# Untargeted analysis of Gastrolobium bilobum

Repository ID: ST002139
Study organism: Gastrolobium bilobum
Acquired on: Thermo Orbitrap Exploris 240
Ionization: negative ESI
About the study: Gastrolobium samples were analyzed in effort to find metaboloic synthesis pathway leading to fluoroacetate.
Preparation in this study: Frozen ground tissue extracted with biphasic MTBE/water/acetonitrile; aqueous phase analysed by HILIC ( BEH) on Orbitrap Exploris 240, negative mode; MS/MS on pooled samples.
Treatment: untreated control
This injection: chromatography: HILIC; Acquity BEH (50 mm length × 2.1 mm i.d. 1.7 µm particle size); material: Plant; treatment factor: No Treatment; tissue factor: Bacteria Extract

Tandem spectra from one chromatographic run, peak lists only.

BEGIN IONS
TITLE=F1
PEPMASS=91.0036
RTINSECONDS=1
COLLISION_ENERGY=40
44.9982 999
END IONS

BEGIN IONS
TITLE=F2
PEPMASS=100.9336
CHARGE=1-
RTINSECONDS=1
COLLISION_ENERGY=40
100.9336 999
83.9307 9
END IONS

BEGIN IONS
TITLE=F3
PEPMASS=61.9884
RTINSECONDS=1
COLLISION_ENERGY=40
61.9884 999
END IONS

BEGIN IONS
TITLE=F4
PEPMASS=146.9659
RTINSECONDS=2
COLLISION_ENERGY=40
61.9884 999
102.9315 147
146.9661 65
100.9338 22
END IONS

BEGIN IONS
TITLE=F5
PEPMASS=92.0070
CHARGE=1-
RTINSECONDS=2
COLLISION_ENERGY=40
46.0016 999
44.9982 952
60.0717 19
END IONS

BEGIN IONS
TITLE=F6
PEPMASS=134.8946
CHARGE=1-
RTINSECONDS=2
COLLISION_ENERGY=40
134.8947 999
99.9257 26
66.0097 6
END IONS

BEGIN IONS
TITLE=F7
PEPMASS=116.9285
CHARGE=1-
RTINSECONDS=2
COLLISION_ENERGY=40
116.9286 999
99.9258 114
73.0296 8
END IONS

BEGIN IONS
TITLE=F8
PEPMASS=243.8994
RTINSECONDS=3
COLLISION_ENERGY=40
61.9884 999
202.0790 624
243.8996 332
197.9066 224
203.0827 127
151.9139 27
94.0651 22
97.0726 22
END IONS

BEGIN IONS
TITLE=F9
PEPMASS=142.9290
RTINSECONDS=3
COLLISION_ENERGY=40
98.9392 999
113.9263 70
142.9290 31
97.9315 20
98.9071 18
114.9344 17
123.0624 11
58.0743 11
END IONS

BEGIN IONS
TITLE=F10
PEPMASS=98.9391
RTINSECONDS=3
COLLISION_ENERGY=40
98.9392 999
97.9314 52
98.9068 39
98.9721 15
END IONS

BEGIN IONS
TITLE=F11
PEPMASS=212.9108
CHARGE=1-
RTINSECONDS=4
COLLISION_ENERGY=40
202.0788 999
118.9242 737
212.9113 423
203.0821 156
100.9338 130
168.9896 62
112.9859 57
68.9961 34
END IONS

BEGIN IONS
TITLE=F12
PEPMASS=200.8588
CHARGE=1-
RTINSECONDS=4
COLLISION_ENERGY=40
99.9259 999
200.8593 970
114.8300 47
178.2397 42
85.2235 40
63.0561 39
91.3210 34
END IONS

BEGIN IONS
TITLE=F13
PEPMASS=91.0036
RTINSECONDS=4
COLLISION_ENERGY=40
44.9982 999
END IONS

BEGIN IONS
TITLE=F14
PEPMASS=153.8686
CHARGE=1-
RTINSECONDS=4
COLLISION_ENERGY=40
153.8687 999
51.1598 39
68.0487 36
45.8923 35
45.0078 33
40.4670 32
71.2228 31
40.8906 28
END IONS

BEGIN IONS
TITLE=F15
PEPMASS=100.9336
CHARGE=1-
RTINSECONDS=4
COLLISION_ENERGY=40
100.9336 999
83.9310 11
END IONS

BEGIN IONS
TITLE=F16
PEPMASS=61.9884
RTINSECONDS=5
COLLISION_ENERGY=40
61.9884 999
END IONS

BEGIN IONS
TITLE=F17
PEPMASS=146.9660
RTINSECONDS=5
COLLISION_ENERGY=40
61.9884 999
102.9316 150
146.9661 57
100.9336 33
END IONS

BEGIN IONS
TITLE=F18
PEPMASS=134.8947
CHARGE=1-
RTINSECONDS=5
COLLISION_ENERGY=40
134.8947 999
99.9258 23
END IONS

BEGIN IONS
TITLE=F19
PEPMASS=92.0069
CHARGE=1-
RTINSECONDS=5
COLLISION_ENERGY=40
46.0016 999
44.9982 868
50.5331 17
END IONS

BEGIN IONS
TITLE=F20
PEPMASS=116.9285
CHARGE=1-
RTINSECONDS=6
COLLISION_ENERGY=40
116.9286 999
99.9258 124
73.0296 10
END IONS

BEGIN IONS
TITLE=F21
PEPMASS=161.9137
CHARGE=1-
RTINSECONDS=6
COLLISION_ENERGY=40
115.9208 999
161.9137 387
61.9884 69
43.9545 20
END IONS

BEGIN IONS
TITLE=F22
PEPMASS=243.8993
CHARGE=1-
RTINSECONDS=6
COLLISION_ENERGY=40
61.9884 999
202.0789 762
243.8997 349
197.9064 218
203.0821 83
151.9138 29
119.9247 28
55.9859 27
86.0437 24
END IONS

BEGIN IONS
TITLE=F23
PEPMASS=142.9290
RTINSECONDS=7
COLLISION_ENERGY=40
98.9392 999
113.9262 61
114.9341 26
142.9290 23
98.9070 19
57.9757 15
END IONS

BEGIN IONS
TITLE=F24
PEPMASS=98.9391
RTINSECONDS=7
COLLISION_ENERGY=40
98.9392 999
98.9070 57
97.9314 41
98.9720 16
END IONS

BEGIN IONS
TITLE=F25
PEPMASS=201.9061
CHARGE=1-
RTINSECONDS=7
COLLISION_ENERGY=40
116.9285 999
99.9258 72
100.9260 65
61.9883 35
100.9339 30
117.0186 25
70.0332 25
114.0680 23
126.8434 23
139.9361 22
171.9041 21
201.9040 21
151.9021 21
END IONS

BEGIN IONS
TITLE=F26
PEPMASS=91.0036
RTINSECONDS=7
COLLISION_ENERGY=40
44.9982 999
END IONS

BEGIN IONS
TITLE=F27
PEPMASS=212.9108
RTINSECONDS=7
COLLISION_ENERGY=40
202.0789 999
118.9242 954
212.9110 532
100.9334 166
203.0836 123
168.9899 103
144.9233 46
72.0072 35
112.9857 35
68.9960 32
197.9905 31
98.0666 30
END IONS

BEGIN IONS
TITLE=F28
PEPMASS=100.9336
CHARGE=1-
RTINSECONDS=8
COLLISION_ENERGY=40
100.9336 999
83.9308 9
END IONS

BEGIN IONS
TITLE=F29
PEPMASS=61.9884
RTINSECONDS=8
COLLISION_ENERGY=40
61.9884 999
END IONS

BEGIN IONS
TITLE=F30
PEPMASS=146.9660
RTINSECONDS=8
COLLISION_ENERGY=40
61.9884 999
102.9316 117
146.9660 64
100.9337 29
END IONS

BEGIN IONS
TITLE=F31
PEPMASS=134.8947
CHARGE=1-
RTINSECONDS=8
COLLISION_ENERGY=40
134.8947 999
99.9257 20
END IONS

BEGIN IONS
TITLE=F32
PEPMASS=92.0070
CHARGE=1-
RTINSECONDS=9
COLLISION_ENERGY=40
46.0016 999
44.9982 928
58.0663 22
END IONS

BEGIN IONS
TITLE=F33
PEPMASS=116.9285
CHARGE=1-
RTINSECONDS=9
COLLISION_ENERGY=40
116.9287 999
73.0295 359
99.9259 131
99.0089 35
89.0244 7
END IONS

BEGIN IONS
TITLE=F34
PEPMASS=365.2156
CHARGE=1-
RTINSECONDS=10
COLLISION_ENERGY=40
148.0530 999
365.2157 127
179.0173 49
202.0788 26
180.0427 22
END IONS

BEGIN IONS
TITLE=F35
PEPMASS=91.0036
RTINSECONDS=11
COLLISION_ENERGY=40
44.9982 999
END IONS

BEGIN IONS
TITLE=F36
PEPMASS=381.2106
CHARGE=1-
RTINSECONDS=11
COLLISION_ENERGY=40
63.9625 999
233.1582 821
116.9286 571
202.0788 517
57.9757 198
100.9335 180
84.9387 163
99.9259 104
203.0827 97
66.0094 77
61.9880 53
65.9581 38
64.9700 36
235.1537 34
99.0084 32
148.0526 31
321.1837 30
339.1970 30
271.1036 27
237.1152 24
83.9306 23
61.9797 18
END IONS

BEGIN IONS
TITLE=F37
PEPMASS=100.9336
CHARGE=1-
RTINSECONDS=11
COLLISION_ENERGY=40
100.9336 999
83.9310 10
END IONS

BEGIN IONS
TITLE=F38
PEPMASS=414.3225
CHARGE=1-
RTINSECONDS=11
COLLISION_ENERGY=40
202.0789 999
61.9884 291
203.0831 152
378.2827 48
217.2667 27
END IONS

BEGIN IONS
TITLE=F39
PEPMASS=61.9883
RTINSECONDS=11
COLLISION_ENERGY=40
61.9884 999
END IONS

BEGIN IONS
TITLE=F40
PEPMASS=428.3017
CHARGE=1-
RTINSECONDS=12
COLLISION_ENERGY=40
202.0788 999
61.9883 242
203.0825 114
364.2855 108
202.1032 43
209.2622 33
402.4119 31
57.9757 28
END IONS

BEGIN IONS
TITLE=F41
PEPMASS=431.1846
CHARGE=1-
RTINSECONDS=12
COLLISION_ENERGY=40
61.9884 999
202.0789 696
431.1826 172
355.1678 130
203.0821 114
385.1772 83
78.9596 25
68.9958 25
261.7578 24
395.2459 24
149.0002 23
204.1589 20
END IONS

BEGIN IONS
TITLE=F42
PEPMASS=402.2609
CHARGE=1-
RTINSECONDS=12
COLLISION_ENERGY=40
61.9884 999
202.0789 53
END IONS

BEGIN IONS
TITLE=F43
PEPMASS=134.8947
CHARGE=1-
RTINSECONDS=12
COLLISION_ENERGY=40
134.8947 999
99.9258 27
END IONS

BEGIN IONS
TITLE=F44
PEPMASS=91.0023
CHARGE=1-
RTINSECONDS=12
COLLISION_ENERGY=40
46.0016 999
44.9982 945
59.4702 22
46.6774 21
48.2657 20
75.9363 19
END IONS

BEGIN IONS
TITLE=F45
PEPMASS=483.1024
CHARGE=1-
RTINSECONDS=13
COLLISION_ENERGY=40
78.9188 999
202.0787 769
61.9883 222
203.0819 154
124.9245 129
227.0569 118
477.5762 25
190.2236 24
230.8817 24
169.8812 22
END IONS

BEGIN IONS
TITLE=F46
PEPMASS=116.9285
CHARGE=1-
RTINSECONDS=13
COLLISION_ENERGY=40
116.9286 999
99.9258 111
73.0294 24
89.0249 7
END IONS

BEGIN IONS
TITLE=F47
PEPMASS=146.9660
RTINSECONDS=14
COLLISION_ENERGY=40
61.9884 999
102.9315 459
100.9336 109
146.9660 82
117.9192 24
101.9339 23
84.9386 17
130.9398 13
128.9299 10
END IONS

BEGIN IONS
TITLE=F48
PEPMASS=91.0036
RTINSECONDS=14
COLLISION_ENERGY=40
44.9982 999
END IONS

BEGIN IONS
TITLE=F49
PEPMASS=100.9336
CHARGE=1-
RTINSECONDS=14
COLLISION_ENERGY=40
100.9336 999
83.9312 10
END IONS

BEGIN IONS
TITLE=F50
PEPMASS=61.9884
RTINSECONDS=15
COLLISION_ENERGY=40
61.9884 999
END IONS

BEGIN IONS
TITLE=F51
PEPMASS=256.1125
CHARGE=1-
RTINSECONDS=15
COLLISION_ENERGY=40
219.8455 999
66.0098 802
143.0034 793
202.0787 533
193.0905 335
57.9757 321
144.0067 302
111.0313 172
67.0132 166
99.9975 146
79.9574 99
67.0069 97
146.1091 87
203.0822 72
201.8345 61
145.1056 49
112.0354 45
58.9789 35
184.8771 32
219.8734 30
84.0204 30
211.9399 25
END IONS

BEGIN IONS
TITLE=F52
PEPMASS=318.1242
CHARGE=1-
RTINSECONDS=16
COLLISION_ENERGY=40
61.9884 999
202.0788 487
203.0828 67
227.0697 58
221.8417 37
202.1027 25
202.0538 20
56.0791 15
54.0797 14
END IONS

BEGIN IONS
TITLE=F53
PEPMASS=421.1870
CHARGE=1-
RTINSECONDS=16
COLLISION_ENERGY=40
202.0789 999
203.0825 116
61.9885 98
143.0585 38
END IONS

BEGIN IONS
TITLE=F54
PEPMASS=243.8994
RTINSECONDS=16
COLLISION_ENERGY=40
61.9884 999
243.8994 351
202.0789 302
197.9067 278
203.0827 44
151.9134 34
END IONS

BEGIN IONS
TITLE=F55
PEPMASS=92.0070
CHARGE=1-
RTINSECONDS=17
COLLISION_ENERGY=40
46.0016 999
44.9982 932
72.0388 20
57.9215 20
END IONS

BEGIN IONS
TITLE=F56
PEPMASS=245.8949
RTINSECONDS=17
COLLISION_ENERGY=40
61.9884 999
202.0789 986
245.8954 293
199.9021 232
203.0828 130
100.9338 97
144.9239 34
99.9256 34
201.8602 34
119.9479 31
161.8928 28
216.9673 27
159.1590 26
158.8438 25
202.0588 20
END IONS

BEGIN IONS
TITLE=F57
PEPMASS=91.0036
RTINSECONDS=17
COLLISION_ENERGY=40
44.9982 999
END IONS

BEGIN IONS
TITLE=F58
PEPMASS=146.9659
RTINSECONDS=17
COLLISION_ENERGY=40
61.9884 999
102.9316 124
146.9659 60
100.9335 23
END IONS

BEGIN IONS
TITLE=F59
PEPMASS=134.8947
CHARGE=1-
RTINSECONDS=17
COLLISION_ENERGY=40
134.8947 999
99.9258 22
END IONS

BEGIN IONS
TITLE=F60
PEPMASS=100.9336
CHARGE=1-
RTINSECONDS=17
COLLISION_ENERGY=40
100.9336 999
83.9311 9
END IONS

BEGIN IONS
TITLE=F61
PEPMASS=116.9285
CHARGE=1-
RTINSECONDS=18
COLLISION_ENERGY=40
116.9286 999
99.9258 131
59.0138 14
73.0295 7
END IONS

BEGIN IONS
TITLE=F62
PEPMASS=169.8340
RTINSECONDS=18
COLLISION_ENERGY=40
134.8656 999
169.8345 383
132.8676 249
67.0983 41
119.0985 40
END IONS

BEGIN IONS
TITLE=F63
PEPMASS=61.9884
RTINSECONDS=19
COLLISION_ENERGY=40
61.9884 999
END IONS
